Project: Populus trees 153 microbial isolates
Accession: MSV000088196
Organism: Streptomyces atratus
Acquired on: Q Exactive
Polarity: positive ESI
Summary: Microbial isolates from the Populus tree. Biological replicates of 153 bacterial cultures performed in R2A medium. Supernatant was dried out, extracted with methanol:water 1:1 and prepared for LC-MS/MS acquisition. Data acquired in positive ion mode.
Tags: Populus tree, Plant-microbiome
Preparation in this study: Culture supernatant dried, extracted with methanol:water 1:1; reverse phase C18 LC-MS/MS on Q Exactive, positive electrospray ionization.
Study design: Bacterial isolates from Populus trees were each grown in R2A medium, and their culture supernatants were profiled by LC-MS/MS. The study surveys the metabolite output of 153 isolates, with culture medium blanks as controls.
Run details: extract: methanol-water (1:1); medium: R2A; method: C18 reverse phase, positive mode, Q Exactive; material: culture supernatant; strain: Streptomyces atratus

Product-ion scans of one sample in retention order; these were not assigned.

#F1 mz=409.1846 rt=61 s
146.0603:71 150.0553:51 156.0772:59 188.0710:999 189.0744:75 201.1237:51 205.0976:301 247.1295:45 281.1504:67 311.1606:118 325.1401:562 326.1435:67 355.1507:50 373.1613:102

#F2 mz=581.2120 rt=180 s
155.0318:22 188.0687:139 302.1007:999 303.1041:102 311.1400:35

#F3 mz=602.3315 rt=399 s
188.0923:27 220.0375:227 250.0480:23 268.0588:44 286.0692:46 299.2587:999 300.2621:134

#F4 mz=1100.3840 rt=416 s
142.0267:113 152.0711:46 166.0267:43 184.0370:73 232.0369:45 243.0265:110 250.0479:39 268.0586:169 286.0691:340 313.2744:999 314.2779:84 322.9934:75 467.0346:38 485.0466:95

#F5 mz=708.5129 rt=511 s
439.2033:66 495.2672:634 496.2711:109 551.3298:999 552.3333:232 607.3926:598 608.3962:158 663.4559:146 664.4573:51
